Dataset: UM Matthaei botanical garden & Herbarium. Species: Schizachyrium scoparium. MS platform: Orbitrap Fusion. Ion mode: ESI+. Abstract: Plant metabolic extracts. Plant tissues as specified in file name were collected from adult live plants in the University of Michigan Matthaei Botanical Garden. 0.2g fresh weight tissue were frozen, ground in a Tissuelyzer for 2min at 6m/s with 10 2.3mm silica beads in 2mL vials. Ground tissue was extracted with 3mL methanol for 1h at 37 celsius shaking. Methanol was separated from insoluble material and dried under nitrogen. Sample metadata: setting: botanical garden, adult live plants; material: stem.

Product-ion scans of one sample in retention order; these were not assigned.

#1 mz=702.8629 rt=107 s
mz <- c(78.9193, 82.9344, 90.9772, 104.8824, 111.8551, 158.9646, 226.9514, 264.8859, 294.8715, 294.9388, 334.9948, 335.0599, 362.9274, 409.7603, 423.7153, 430.9150, 526.2476, 657.4547)
h <- c(2, 2, 5, 2, 2, 12, 100, 2, 3, 3, 6, 3, 17, 2, 3, 3, 2, 3)

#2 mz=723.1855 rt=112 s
mz <- c(55.9964, 68.9352, 128.1695, 219.0158, 240.0212, 261.0282, 270.0354, 279.0393, 291.0386, 321.0491, 351.0602, 381.0709, 399.0819, 399.1250, 441.0910)
h <- c(4, 4, 5, 5, 6, 59, 5, 13, 18, 43, 11, 57, 35, 6, 100)

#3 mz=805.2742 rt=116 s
mz <- c(57.0501, 127.9481, 280.9321, 329.9928, 334.9875, 399.1268, 429.1367, 429.1953, 710.1899, 746.3361, 766.6338, 767.2042)
h <- c(3, 4, 4, 4, 17, 58, 100, 6, 4, 7, 5, 5)

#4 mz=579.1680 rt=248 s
mz <- c(66.0850, 85.0290, 86.0317, 132.9813, 137.9148, 167.0702, 181.0496, 218.2403, 224.0038, 233.0805, 313.0700, 337.0701, 367.0818, 372.7332, 387.1434, 397.0917, 415.1038, 417.1530, 433.1119, 561.1549, 579.1637)
h <- c(3, 6, 3, 4, 4, 20, 5, 4, 4, 5, 7, 6, 5, 4, 14, 5, 7, 9, 8, 10, 100)

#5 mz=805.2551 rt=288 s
mz <- c(56.9625, 63.0597, 103.8649, 317.8601, 331.0811, 334.9465, 334.9818, 335.0072, 335.0732, 497.1443, 599.0827)
h <- c(3, 3, 3, 4, 100, 13, 4, 3, 4, 65, 4)

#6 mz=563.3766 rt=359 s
mz <- c(52.0483, 73.0976, 131.1068, 151.0923, 177.0883, 193.1190, 207.0987, 223.1303, 253.1405, 283.1512, 295.0981, 329.1920, 335.0953, 366.9384, 369.2258, 423.8106)
h <- c(3, 3, 7, 4, 100, 12, 99, 53, 76, 26, 4, 29, 15, 4, 6, 4)

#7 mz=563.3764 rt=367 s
mz <- c(59.0500, 82.9341, 131.1066, 177.0882, 193.1207, 204.1566, 207.0989, 223.1300, 253.1405, 262.0901, 283.1508, 299.1846, 329.1919, 335.0495, 335.0876, 369.2247, 423.8034)
h <- c(2, 2, 2, 100, 12, 2, 95, 54, 63, 3, 26, 8, 21, 3, 9, 7, 3)

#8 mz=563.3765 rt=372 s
mz <- c(59.0500, 82.9511, 131.1072, 135.1629, 177.0883, 193.1195, 193.9533, 207.0989, 223.1302, 251.1249, 253.1406, 253.1670, 283.1510, 299.1826, 305.1691, 327.1810, 329.1928, 335.0268, 335.0762, 335.1415, 369.2235, 511.3174)
h <- c(4, 3, 3, 2, 93, 13, 2, 100, 50, 2, 74, 4, 26, 6, 2, 2, 20, 2, 7, 2, 6, 2)

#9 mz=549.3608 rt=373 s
mz <- c(63.0719, 64.9508, 72.0424, 82.9442, 84.0187, 131.1072, 163.0725, 177.0882, 179.1037, 193.1189, 207.0988, 209.1144, 223.1300, 239.1251, 253.1405, 269.1354, 283.1502, 335.0617, 335.1013, 335.1660, 424.1151)
h <- c(5, 5, 6, 8, 5, 9, 28, 100, 11, 9, 90, 6, 44, 24, 75, 15, 9, 16, 12, 5, 7)

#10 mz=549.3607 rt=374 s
mz <- c(52.9035, 82.9360, 92.9651, 131.1067, 163.0727, 177.0882, 179.1037, 193.1195, 207.0990, 209.1140, 223.1303, 239.1243, 253.1405, 269.1354, 315.1776, 335.0654, 335.1221, 342.8937)
h <- c(6, 7, 6, 10, 31, 92, 15, 14, 100, 12, 50, 22, 80, 16, 13, 20, 8, 8)

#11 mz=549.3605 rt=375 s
mz <- c(82.9340, 86.0920, 117.9860, 134.9909, 151.9802, 163.0728, 177.0882, 179.1042, 185.0821, 207.0987, 223.1297, 233.1389, 239.1256, 253.1407, 269.1357, 283.1511, 315.1770, 334.9828, 335.0252, 369.2261, 423.7170, 445.7980)
h <- c(5, 5, 6, 6, 6, 27, 87, 13, 6, 94, 58, 6, 32, 100, 17, 15, 19, 18, 10, 9, 7, 6)

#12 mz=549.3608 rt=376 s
mz <- c(55.9730, 63.8991, 82.9520, 96.9055, 134.8528, 163.0727, 177.0883, 179.1038, 193.1203, 207.0988, 223.1299, 239.1258, 251.1248, 253.1405, 269.1346, 283.1516, 315.1758, 335.0430, 335.0795, 354.8907)
h <- c(4, 4, 5, 4, 4, 32, 82, 11, 7, 100, 38, 25, 5, 59, 11, 9, 10, 14, 8, 6)

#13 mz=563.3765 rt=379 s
mz <- c(59.0499, 82.9321, 128.0257, 131.1069, 177.0883, 190.0680, 193.1192, 207.0990, 223.1078, 223.1302, 251.1243, 253.1407, 269.1736, 283.1519, 299.1816, 317.8300, 329.1928, 335.0388, 369.2236, 372.9520, 520.2517)
h <- c(1, 1, 1, 4, 88, 1, 12, 100, 3, 54, 4, 81, 2, 25, 5, 2, 20, 6, 5, 2, 2)

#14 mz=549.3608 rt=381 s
mz <- c(91.1231, 91.9423, 163.0726, 177.0882, 207.0989, 209.1145, 223.1301, 239.1243, 253.1402, 269.1353, 283.1498, 315.1776, 323.7868, 335.0065, 335.0437, 413.2108)
h <- c(5, 5, 27, 100, 97, 13, 40, 24, 78, 11, 14, 10, 6, 11, 11, 9)

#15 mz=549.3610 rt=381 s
mz <- c(57.9784, 82.9295, 92.9321, 94.8974, 163.0721, 177.0884, 179.1040, 193.1189, 206.1688, 207.0990, 209.1139, 223.1300, 237.0657, 239.1252, 253.1405, 269.1346, 283.1505, 334.9976, 335.0365, 369.2237, 413.2109, 534.1083)
h <- c(6, 7, 6, 5, 29, 92, 12, 12, 6, 100, 10, 61, 7, 28, 61, 16, 9, 11, 23, 7, 29, 6)

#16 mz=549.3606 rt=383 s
mz <- c(82.8851, 82.9262, 93.0032, 163.0724, 175.0045, 177.0883, 179.1042, 184.9561, 193.1200, 207.0989, 209.1152, 223.1301, 239.1251, 253.1406, 266.7314, 269.1351, 283.1501, 315.1779, 335.0108, 335.0554, 369.2231, 372.9446)
h <- c(6, 5, 6, 29, 6, 97, 9, 5, 7, 100, 8, 57, 34, 95, 6, 21, 14, 14, 9, 19, 9, 6)

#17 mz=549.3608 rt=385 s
mz <- c(66.9134, 163.0725, 167.8083, 177.0886, 179.1038, 207.0990, 209.1146, 223.1303, 239.1243, 253.1413, 257.9023, 269.1366, 283.1510, 315.0931, 315.1790, 335.0067, 335.0471, 395.2697)
h <- c(6, 36, 7, 94, 12, 100, 15, 54, 20, 77, 8, 11, 12, 7, 7, 22, 12, 7)

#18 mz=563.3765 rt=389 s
mz <- c(62.0873, 82.9401, 117.9063, 125.0983, 152.8436, 177.0882, 193.1194, 207.0988, 223.1300, 251.1244, 253.1404, 283.1514, 299.1838, 310.9505, 329.1913, 335.0197, 335.0607, 337.1952, 369.2242, 413.2502, 504.2098, 549.7135)
h <- c(2, 2, 2, 2, 2, 100, 10, 95, 53, 3, 74, 24, 3, 2, 11, 6, 3, 3, 7, 2, 2, 3)

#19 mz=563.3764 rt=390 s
mz <- c(63.0022, 82.9362, 91.9431, 131.1070, 177.0883, 193.1191, 203.9654, 207.0989, 223.1302, 251.1239, 253.1149, 253.1405, 283.1512, 299.1836, 325.7354, 329.1935, 335.0356, 369.2243, 390.9737)
h <- c(2, 3, 2, 4, 100, 13, 3, 100, 56, 3, 6, 74, 20, 6, 3, 13, 8, 4, 3)

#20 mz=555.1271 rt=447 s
mz <- c(81.0706, 83.0860, 85.1018, 95.0860, 98.9844, 109.0286, 109.1014, 123.1167, 155.0104, 239.2365, 313.2736, 317.0635, 369.0758, 383.2791, 393.2393, 401.2896, 478.0867, 536.5027, 537.2851, 537.5068, 555.1271)
h <- c(1, 1, 1, 1, 1, 1, 1, 1, 21, 3, 20, 3, 1, 1, 3, 2, 6, 1, 1, 1, 100)

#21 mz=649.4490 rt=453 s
mz <- c(59.0499, 131.1064, 177.0884, 193.1197, 207.0989, 223.1302, 251.1259, 253.1407, 267.1579, 269.1720, 283.1515, 299.1827, 315.1929, 339.2160, 369.2241, 371.2212, 383.2404, 416.8775, 485.3111, 649.4396)
h <- c(3, 4, 80, 34, 46, 100, 2, 66, 2, 8, 4, 10, 7, 3, 5, 1, 3, 1, 1, 13)

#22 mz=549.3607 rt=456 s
mz <- c(59.0500, 131.1066, 163.0727, 177.0884, 179.1038, 193.1198, 207.0990, 209.1143, 223.1303, 239.1250, 251.1255, 253.1407, 255.1565, 269.1360, 283.1512, 285.1681, 293.1724, 299.1826, 315.1779, 325.1983, 355.2088, 369.2245)
h <- c(4, 4, 35, 96, 9, 10, 100, 11, 48, 26, 3, 84, 4, 15, 14, 2, 2, 2, 15, 3, 2, 6)

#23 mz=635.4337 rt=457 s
mz <- c(59.0499, 131.1071, 163.0728, 177.0884, 179.1040, 193.1197, 207.0990, 209.1147, 223.1303, 239.1251, 251.1247, 253.1407, 255.1561, 269.1371, 269.1722, 285.1665, 293.1725, 297.1678, 325.1991, 339.2143, 355.2083, 369.2227)
h <- c(4, 6, 24, 100, 35, 35, 44, 11, 93, 18, 4, 41, 8, 4, 3, 6, 3, 2, 3, 3, 2, 4)

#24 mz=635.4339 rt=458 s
mz <- c(59.0500, 131.1069, 163.0727, 177.0884, 179.1040, 193.1197, 207.0990, 209.1145, 223.1303, 239.1250, 251.1257, 253.1408, 255.1562, 267.1559, 269.1379, 269.1702, 285.1664, 293.1737, 297.1675, 325.1974, 339.2143, 369.2237)
h <- c(5, 5, 24, 100, 31, 33, 45, 11, 89, 20, 4, 36, 6, 2, 3, 3, 5, 3, 3, 5, 3, 5)

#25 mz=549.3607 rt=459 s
mz <- c(59.0499, 131.1068, 163.0727, 177.0884, 179.1040, 193.1197, 207.0990, 209.1146, 223.1302, 239.1251, 251.1254, 253.1407, 255.1562, 269.1357, 283.1513, 285.1672, 293.1721, 297.1678, 299.1824, 315.1775, 325.1984, 369.2240)
h <- c(3, 5, 35, 100, 11, 11, 99, 10, 51, 25, 5, 73, 2, 18, 10, 2, 2, 1, 2, 12, 3, 5)

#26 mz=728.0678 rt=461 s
mz <- c(78.9722, 172.9064, 217.9350, 388.2369, 560.9124, 572.9240, 590.9257, 604.9374, 617.1597, 618.9582, 636.9716, 688.5565)
h <- c(5, 4, 5, 5, 9, 6, 100, 32, 5, 32, 15, 5)

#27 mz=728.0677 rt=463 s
mz <- c(77.9684, 126.1250, 184.0732, 280.7110, 396.9424, 482.8859, 572.9164, 590.9257, 604.9418, 618.9577, 636.9669)
h <- c(6, 5, 8, 7, 7, 7, 8, 100, 20, 29, 15)

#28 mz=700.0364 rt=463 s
mz <- c(139.0422, 558.9067, 560.9147, 572.9139, 576.9103, 590.9265, 604.9418, 618.9574, 622.9523, 636.9679)
h <- c(2, 2, 6, 5, 3, 100, 22, 23, 2, 9)

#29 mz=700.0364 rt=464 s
mz <- c(51.9047, 99.0047, 135.0806, 139.0410, 191.1071, 221.8390, 263.8908, 339.1388, 340.1329, 388.2016, 560.9144, 572.9176, 590.9261, 604.9416, 618.9574, 636.9690)
h <- c(1, 2, 6, 2, 2, 2, 2, 2, 2, 2, 7, 6, 100, 21, 27, 14)

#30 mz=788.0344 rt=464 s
mz <- c(86.0972, 87.9788, 144.9401, 165.1787, 184.0734, 185.0763, 266.0131, 398.1047, 490.8444, 632.8877, 650.8908, 664.9133, 678.9252)
h <- c(3, 3, 3, 3, 100, 12, 3, 4, 4, 7, 6, 6, 24)
